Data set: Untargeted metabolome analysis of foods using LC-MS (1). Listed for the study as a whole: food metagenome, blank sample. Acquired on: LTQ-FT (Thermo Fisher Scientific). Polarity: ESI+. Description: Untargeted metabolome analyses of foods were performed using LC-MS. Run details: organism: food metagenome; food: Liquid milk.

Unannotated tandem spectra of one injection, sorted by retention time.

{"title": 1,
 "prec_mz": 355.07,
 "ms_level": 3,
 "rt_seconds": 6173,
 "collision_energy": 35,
 "ions": {"267.1104": 100,"285.1611": 7,"339.2098": 8}}

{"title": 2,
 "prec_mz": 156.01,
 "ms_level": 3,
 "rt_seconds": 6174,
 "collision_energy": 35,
 "ions": {"54.2222": 3,"57.0172": 32,"99.7858": 100}}

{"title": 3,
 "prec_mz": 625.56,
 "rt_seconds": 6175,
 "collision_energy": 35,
 "ions": {"241.0272": 6,"313.2355": 6,"327.2648": 11,"339.4027": 8,"351.2723": 19,"355.2202": 9,"356.2679": 8,"369.4442": 59,"373.3884": 27,"389.0073": 6,"391.1303": 12,"490.5805": 8,"551.5781": 100,"563.4186": 5,"569.0372": 16,"575.7200": 8,"594.3382": 5,"607.6879": 10}}

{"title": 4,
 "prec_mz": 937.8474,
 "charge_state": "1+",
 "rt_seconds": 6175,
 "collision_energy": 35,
 "ions": {"373.3245": 4,"411.4030": 12,"414.0438": 8,"417.0426": 5,"417.9133": 3,"428.8644": 6,"543.8826": 24,"625.3541": 48,"626.4414": 100,"643.0181": 3,"644.1583": 35,"665.6036": 19,"667.3822": 7,"863.8306": 10,"864.9249": 13,"903.5694": 14}}

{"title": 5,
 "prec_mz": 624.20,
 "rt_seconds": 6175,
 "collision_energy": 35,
 "ions": {"266.8710": 17,"315.2194": 11,"334.2744": 24,"336.0536": 28,"339.3730": 60,"355.0676": 82,"357.2946": 51,"371.0673": 85,"382.3014": 10,"397.2399": 23,"463.7354": 10,"516.8616": 39,"520.9899": 100,"535.3112": 18,"557.6100": 14,"561.5015": 39,"605.8199": 25,"606.5116": 42}}

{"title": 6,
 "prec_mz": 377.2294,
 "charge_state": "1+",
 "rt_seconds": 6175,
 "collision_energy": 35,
 "ions": {"155.9557": 100,"359.1755": 2}}

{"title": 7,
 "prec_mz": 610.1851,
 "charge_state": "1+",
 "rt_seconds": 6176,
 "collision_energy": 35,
 "ions": {"209.9973": 5,"221.0646": 8,"239.7929": 4,"251.1517": 5,"267.0859": 15,"268.0212": 12,"269.0529": 14,"280.9852": 12,"283.1796": 3,"355.1382": 100,"356.1215": 78,"357.1985": 61,"371.1669": 3,"373.2509": 5,"433.4811": 3,"578.9910": 5,"593.7847": 6,"594.9978": 7}}

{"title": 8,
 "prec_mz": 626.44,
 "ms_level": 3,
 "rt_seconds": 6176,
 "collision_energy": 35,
 "ions": {"373.2366": 100,"374.2907": 41,"390.7933": 12,"392.2019": 13,"414.1027": 15,"415.1688": 4}}

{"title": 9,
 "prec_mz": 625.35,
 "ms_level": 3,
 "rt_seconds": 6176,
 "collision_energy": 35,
 "ions": {"206.8372": 4,"371.3846": 11,"373.2748": 100,"375.3943": 5,"389.4673": 9,"391.1354": 22,"414.2471": 11,"461.0967": 5}}

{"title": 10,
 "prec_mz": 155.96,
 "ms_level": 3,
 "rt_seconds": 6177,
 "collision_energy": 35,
 "ions": {"56.9809": 30,"99.8324": 100}}

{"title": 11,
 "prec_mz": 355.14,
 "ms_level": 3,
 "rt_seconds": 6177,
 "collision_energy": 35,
 "ions": {"267.0147": 100,"284.9467": 11,"339.1459": 4}}

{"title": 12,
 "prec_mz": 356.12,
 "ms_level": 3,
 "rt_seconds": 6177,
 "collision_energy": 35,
 "ions": {"267.0727": 68,"268.0359": 100,"269.4056": 10,"285.8357": 14,"309.1635": 7,"340.3724": 32,"341.2828": 10}}

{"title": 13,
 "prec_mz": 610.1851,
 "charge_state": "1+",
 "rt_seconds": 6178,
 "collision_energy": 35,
 "ions": {"221.0501": 8,"251.0679": 3,"267.1251": 16,"268.1880": 8,"269.0822": 8,"281.2458": 8,"283.1221": 9,"286.9537": 3,"301.0058": 3,"355.0536": 85,"356.1591": 100,"357.1551": 74,"370.8024": 4,"371.7437": 7,"372.9988": 7,"417.2870": 4,"580.5226": 3,"595.0899": 9}}

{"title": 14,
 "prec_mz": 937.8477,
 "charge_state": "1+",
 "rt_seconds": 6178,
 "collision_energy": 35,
 "ions": {"269.6977": 3,"373.3152": 6,"374.3470": 9,"390.8188": 3,"402.1675": 3,"405.1399": 3,"429.3394": 5,"624.9317": 3,"625.5451": 86,"626.4885": 100,"642.6938": 6,"643.6690": 6,"644.3523": 5,"666.5045": 4,"667.2639": 3,"687.0960": 3,"864.9767": 23,"890.0320": 6}}

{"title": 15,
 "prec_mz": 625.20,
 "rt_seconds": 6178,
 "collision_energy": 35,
 "ions": {"347.0696": 6,"351.3978": 13,"355.1650": 32,"355.9850": 20,"369.3399": 41,"371.3927": 14,"373.3477": 98,"391.0566": 29,"471.5202": 8,"488.1815": 6,"537.2274": 8,"551.5218": 100,"568.9694": 58,"569.6701": 6,"574.3934": 9,"575.5098": 6,"606.5598": 15,"607.5846": 13}}

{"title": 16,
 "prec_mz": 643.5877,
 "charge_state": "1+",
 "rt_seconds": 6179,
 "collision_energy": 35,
 "ions": {"264.1396": 12,"267.0704": 16,"286.8337": 40,"294.6983": 13,"316.1488": 14,"342.1894": 12,"372.0839": 29,"434.2477": 18,"485.1752": 29,"508.5412": 30,"541.1560": 17,"557.2930": 14,"593.5107": 44,"594.4285": 24,"611.2705": 53,"625.3572": 100,"626.2680": 48,"627.1110": 61}}

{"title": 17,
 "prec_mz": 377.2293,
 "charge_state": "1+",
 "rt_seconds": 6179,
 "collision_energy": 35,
 "ions": {"156.0201": 100,"248.0872": 2,"303.2630": 7,"307.0153": 9,"341.8173": 7}}

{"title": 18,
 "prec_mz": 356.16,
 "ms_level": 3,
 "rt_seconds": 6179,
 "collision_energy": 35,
 "ions": {"267.0323": 33,"268.0101": 100,"269.0802": 7,"284.7782": 5,"285.9521": 13,"286.8727": 4,"340.2008": 8}}

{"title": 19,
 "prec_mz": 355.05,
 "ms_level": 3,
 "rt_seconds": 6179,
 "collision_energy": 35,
 "ions": {"267.0600": 100,"285.1257": 20,"339.1528": 3}}

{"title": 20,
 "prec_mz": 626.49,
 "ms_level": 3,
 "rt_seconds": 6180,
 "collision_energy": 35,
 "ions": {"373.3138": 100,"374.2206": 57,"390.3330": 38,"391.0815": 18,"392.3542": 4}}

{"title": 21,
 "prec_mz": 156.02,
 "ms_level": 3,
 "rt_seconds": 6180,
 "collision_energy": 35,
 "ions": {"56.8739": 35,"99.2330": 22,"99.9099": 100}}

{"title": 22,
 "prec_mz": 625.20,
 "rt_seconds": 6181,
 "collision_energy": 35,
 "ions": {"220.9979": 14,"248.7811": 9,"281.3428": 20,"355.3380": 30,"369.2777": 23,"373.2802": 100,"410.4396": 21,"421.4949": 12,"499.7150": 11,"547.0839": 10,"551.3994": 67,"568.8566": 42,"575.5311": 44,"589.1044": 26,"592.6794": 10,"593.7085": 28,"607.0836": 79,"607.6852": 10}}

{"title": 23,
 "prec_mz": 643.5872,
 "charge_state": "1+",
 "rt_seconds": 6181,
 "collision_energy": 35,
 "ions": {"221.0283": 11,"312.0786": 11,"379.2766": 13,"409.3174": 18,"423.3430": 42,"450.8800": 12,"492.2039": 30,"508.4479": 16,"565.2750": 20,"567.3044": 13,"576.4638": 31,"593.5154": 33,"594.7138": 19,"607.2499": 19,"612.2443": 100,"615.9647": 41,"625.6363": 89,"626.4243": 53}}

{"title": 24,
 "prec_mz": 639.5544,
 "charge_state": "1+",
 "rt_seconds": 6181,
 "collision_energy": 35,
 "ions": {"242.8990": 39,"357.3100": 16,"369.1706": 63,"387.3505": 5,"389.1910": 52,"389.8204": 34,"462.2188": 6,"492.7946": 6,"553.5884": 5,"575.8415": 13,"598.0682": 34,"608.4654": 9,"621.6309": 100}}

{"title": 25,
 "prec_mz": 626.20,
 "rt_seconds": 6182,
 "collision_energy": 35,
 "ions": {"189.1254": 14,"223.2518": 12,"283.1067": 14,"323.2149": 35,"355.2299": 35,"373.2640": 100,"374.4003": 25,"383.2648": 12,"390.9156": 31,"417.2861": 27,"453.4156": 14,"490.1832": 12,"531.6913": 14,"550.8093": 20,"552.7204": 32,"569.2570": 28,"570.5861": 15,"577.2923": 11}}

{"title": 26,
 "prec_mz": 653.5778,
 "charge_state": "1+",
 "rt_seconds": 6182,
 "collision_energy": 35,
 "ions": {"233.1823": 33,"240.0000": 32,"254.9647": 73,"289.1506": 23,"315.2191": 41,"329.0236": 33,"365.2189": 22,"373.3416": 44,"382.6964": 57,"383.3500": 65,"389.3315": 35,"423.4446": 50,"441.3929": 52,"565.7896": 60,"593.1284": 100,"596.9572": 96,"625.6059": 53,"635.7169": 38}}

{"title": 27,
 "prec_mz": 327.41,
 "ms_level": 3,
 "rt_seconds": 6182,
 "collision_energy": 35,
 "ions": {"102.7948": 21,"117.0575": 100,"129.0462": 13,"155.0678": 12,"207.0925": 36,"223.4378": 49,"281.0911": 20}}

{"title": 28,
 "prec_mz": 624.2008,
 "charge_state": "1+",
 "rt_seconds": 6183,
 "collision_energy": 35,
 "ions": {"354.9952": 24,"355.9913": 16,"369.1601": 14,"371.2250": 27,"373.0944": 77,"432.9736": 39,"434.3389": 28,"491.2182": 42,"551.7072": 28,"575.0709": 16,"577.4140": 25,"589.4349": 100}}

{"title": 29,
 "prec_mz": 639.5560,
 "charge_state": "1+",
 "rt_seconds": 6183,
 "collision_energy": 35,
 "ions": {"215.0299": 4,"277.9172": 6,"289.2371": 4,"301.1652": 5,"327.2552": 100,"369.2239": 7,"373.0335": 5,"389.2612": 27,"406.7379": 36,"412.4080": 5,"436.3454": 5,"553.5380": 15,"567.0496": 7,"583.0458": 6,"590.3815": 15,"611.7685": 4,"621.3323": 33,"621.9387": 10}}

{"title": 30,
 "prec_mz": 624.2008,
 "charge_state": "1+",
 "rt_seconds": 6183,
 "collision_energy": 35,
 "ions": {"331.1323": 9,"355.0322": 35,"356.9705": 8,"369.1150": 26,"371.4171": 22,"373.3892": 100,"374.4194": 32,"389.0868": 6,"391.1917": 30,"432.7177": 7,"551.6650": 29,"552.4886": 8,"569.3539": 9,"570.4368": 10,"579.5903": 9,"595.4536": 9,"607.7725": 7,"609.4787": 12}}

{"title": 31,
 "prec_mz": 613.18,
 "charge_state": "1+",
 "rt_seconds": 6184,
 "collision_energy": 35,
 "ions": {"221.0009": 7,"266.8983": 12,"267.9818": 7,"269.0443": 12,"282.0891": 3,"283.1620": 4,"286.9952": 4,"298.8372": 4,"355.0814": 58,"356.1617": 79,"357.1674": 100,"358.1114": 35,"370.8863": 4,"372.2208": 5,"372.9470": 6,"416.2422": 4,"595.2440": 28,"596.2783": 5}}

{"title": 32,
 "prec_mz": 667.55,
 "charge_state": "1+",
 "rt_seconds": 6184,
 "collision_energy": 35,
 "ions": {"249.2288": 4,"345.3134": 3,"356.2458": 2,"439.4075": 43,"451.3327": 5,"456.9819": 22,"467.5198": 100,"485.0139": 28,"485.6515": 10,"495.5662": 6,"513.3548": 8,"519.2402": 5,"597.3061": 3,"600.3356": 3,"618.4664": 3,"623.4609": 7,"650.3982": 5}}

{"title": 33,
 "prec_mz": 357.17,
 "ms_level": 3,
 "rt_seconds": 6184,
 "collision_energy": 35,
 "ions": {"145.5227": 5,"267.0350": 35,"268.0745": 7,"269.1510": 100,"286.1003": 9,"286.9529": 13,"309.7269": 5,"313.2037": 4,"341.1396": 9}}

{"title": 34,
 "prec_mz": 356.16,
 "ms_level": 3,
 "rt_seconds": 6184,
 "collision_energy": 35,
 "ions": {"267.0547": 36,"268.0692": 100,"269.1976": 26,"271.1229": 4,"285.2088": 7,"286.0922": 2,"340.1751": 14,"341.3552": 2}}

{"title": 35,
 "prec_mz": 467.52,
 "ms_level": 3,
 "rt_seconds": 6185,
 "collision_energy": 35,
 "ions": {"136.6966": 9,"141.2023": 10,"142.9775": 4,"211.1710": 2,"215.0699": 51,"232.9200": 17,"253.2395": 9,"257.1451": 3,"293.3196": 2,"295.1499": 14,"313.5022": 26,"331.0208": 10,"451.4982": 100}}

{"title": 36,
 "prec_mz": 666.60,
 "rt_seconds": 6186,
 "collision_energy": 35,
 "ions": {"237.2978": 19,"243.0200": 11,"311.3297": 23,"327.2791": 12,"328.2942": 100,"338.2048": 9,"361.3769": 23,"407.2571": 10,"410.3079": 11,"526.5992": 19,"575.3004": 18,"581.1699": 23,"585.3831": 20,"589.4168": 19,"617.4521": 50,"620.5973": 10,"648.3257": 55,"649.1961": 33}}

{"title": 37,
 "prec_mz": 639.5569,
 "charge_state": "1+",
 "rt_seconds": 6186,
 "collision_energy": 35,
 "ions": {"189.1420": 22,"255.1277": 14,"311.0771": 22,"327.2917": 100,"369.4493": 28,"371.3595": 37,"373.2866": 14,"389.2363": 99,"406.8961": 51,"409.9481": 32,"505.1252": 15,"535.6363": 12,"565.6407": 23,"572.4058": 21,"590.2850": 28,"611.6888": 16,"621.5777": 85,"622.8193": 46}}

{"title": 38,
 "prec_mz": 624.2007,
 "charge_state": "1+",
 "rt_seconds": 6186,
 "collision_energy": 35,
 "ions": {"283.7383": 25,"355.1848": 18,"357.1860": 34,"373.2208": 100,"391.0184": 20,"414.2621": 40,"440.2281": 17,"459.8188": 26,"494.0414": 48,"496.2648": 44,"527.4114": 19,"537.4957": 57,"579.6069": 18,"581.5893": 41,"590.2601": 45,"595.1473": 63,"606.6770": 30,"607.8239": 24}}

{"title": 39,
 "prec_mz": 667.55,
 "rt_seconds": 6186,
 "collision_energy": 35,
 "ions": {"438.8406": 11,"439.4818": 64,"457.1463": 5,"467.5284": 100,"485.0496": 19,"495.5742": 11,"507.8405": 2,"529.4709": 4,"551.4096": 3,"583.7442": 2,"597.2851": 3,"618.8572": 3,"621.4094": 3,"625.8624": 3,"635.7195": 4,"636.4461": 3}}

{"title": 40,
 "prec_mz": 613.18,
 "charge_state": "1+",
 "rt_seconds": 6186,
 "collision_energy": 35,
 "ions": {"266.9761": 23,"268.2474": 12,"269.1320": 12,"270.0755": 11,"281.1135": 15,"282.1667": 7,"283.2557": 7,"355.0394": 85,"356.0522": 61,"357.1187": 100,"358.0823": 29,"373.2050": 13,"461.4724": 5,"539.2461": 4,"563.3206": 4,"581.3627": 5,"595.2949": 49,"596.1617": 8}}

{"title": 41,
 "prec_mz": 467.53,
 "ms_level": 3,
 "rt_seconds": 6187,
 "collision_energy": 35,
 "ions": {"154.9229": 30,"215.2031": 84,"227.2803": 24,"281.4038": 50,"295.3393": 23,"313.4162": 54,"337.2297": 11,"451.5753": 100}}

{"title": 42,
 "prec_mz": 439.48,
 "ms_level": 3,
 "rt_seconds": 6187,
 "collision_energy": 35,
 "ions": {"128.0100": 26,"186.6929": 19,"211.1764": 35,"306.9974": 46,"423.3979": 100}}

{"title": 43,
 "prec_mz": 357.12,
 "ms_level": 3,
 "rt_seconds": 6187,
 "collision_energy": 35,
 "ions": {"267.1832": 66,"268.1514": 12,"269.1147": 100,"284.7356": 2,"286.8246": 3,"308.0055": 7}}

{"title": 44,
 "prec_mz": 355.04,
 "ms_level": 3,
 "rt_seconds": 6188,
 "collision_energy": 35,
 "ions": {"266.9677": 100,"285.3044": 6,"339.1613": 3}}

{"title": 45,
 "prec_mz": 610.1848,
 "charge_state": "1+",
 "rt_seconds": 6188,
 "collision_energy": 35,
 "ions": {"221.0934": 3,"267.0149": 13,"281.2107": 6,"285.0167": 3,"355.1460": 100,"371.1043": 5}}

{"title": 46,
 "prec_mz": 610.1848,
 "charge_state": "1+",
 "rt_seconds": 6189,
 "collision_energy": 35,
 "ions": {"267.0748": 10,"268.0510": 5,"281.1266": 6,"282.1397": 4,"355.1356": 100,"356.1099": 36,"370.9312": 5,"372.1478": 6,"415.0567": 2,"576.9057": 2,"593.2537": 2}}

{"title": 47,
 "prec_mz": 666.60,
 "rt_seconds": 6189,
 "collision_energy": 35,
 "ions": {"220.9537": 47,"268.9448": 46,"327.3985": 31,"328.2617": 63,"356.2470": 7,"379.8056": 54,"490.2098": 84,"554.5807": 55,"634.5046": 50,"647.1865": 100,"647.9818": 51,"648.9112": 47}}

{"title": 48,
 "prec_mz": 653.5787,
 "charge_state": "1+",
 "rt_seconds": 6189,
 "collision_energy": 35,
 "ions": {"221.0537": 24,"323.0684": 40,"338.0189": 20,"355.4054": 38,"359.4412": 16,"369.3347": 30,"383.1640": 56,"401.0909": 17,"414.8525": 17,"418.2460": 34,"471.4529": 24,"537.6996": 40,"555.3756": 25,"564.8339": 56,"583.4724": 19,"593.9083": 31,"596.7151": 24,"635.6812": 100}}

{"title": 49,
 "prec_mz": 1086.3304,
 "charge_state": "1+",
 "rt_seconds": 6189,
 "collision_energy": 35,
 "ions": {"362.9710": 19,"370.6661": 47,"396.0401": 18,"429.2581": 81,"434.9301": 40,"489.5810": 17,"544.4818": 25,"777.5212": 38,"887.5017": 22,"985.0938": 100,"1068.2312": 34,"1069.4065": 69}}

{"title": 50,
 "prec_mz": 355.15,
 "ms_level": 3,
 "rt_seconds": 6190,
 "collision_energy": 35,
 "ions": {"267.1191": 100,"284.9089": 7,"339.0718": 4}}

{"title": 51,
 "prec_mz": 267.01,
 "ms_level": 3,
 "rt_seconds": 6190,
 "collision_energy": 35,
 "ions": {"207.8892": 2,"251.0811": 100}}

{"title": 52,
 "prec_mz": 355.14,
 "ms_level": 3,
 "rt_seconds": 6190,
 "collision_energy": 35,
 "ions": {"266.9953": 100,"268.0142": 2,"284.9478": 23,"307.8681": 3,"339.2239": 5}}

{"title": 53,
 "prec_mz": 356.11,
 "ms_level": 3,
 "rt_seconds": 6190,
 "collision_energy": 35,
 "ions": {"267.1109": 43,"268.1289": 100,"284.8816": 5,"286.0785": 11,"308.8343": 2,"340.1966": 8}}

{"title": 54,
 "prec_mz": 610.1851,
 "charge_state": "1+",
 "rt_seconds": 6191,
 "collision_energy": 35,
 "ions": {"221.1000": 4,"266.9698": 20,"281.0193": 11,"355.0333": 100,"371.0958": 2,"461.4882": 2}}

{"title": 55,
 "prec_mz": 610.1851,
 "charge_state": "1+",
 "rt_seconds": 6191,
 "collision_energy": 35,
 "ions": {"221.1147": 5,"267.0692": 17,"268.0401": 5,"281.2760": 6,"282.1867": 2,"355.0731": 100,"356.1400": 44,"371.0567": 8,"372.1013": 3,"415.0671": 2,"561.6071": 2,"577.0140": 3,"592.5583": 2,"593.2717": 4}}

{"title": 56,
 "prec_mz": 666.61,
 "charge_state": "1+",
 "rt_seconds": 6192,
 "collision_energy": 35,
 "ions": {"260.9141": 24,"276.3288": 19,"281.2016": 29,"328.3784": 100,"360.4214": 20,"412.4465": 56,"459.5325": 30,"509.3170": 18,"554.3729": 46,"560.4459": 41,"568.2310": 70,"599.5410": 53,"617.6959": 49,"625.6815": 25,"634.6246": 40,"648.6210": 45,"649.3796": 29,"650.0512": 24}}

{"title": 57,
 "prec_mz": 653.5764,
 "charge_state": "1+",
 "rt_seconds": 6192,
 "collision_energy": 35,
 "ions": {"270.9069": 9,"287.2496": 18,"291.2800": 24,"292.2358": 31,"368.3288": 17,"369.1859": 11,"383.4266": 100,"385.4475": 19,"389.4577": 11,"390.2864": 17,"443.4027": 13,"537.8046": 89,"565.4769": 14,"586.4119": 11,"593.4667": 22,"617.7642": 18,"635.5607": 66,"636.7285": 62}}

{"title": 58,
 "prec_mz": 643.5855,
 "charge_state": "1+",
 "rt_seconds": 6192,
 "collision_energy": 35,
 "ions": {"267.0722": 26,"289.0208": 9,"321.3702": 18,"393.4028": 12,"460.3566": 17,"463.5619": 10,"483.0397": 13,"496.4850": 17,"518.7404": 27,"523.2584": 100,"527.7510": 10,"555.1988": 14,"559.0294": 16,"575.3680": 18,"577.3304": 25,"609.3542": 48,"613.4711": 23,"627.1213": 99}}

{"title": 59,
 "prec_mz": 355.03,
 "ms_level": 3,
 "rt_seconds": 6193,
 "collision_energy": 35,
 "ions": {"267.0211": 100,"284.9045": 16}}

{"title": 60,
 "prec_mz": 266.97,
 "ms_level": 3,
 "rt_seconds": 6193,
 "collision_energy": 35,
 "ions": {"251.0413": 100}}
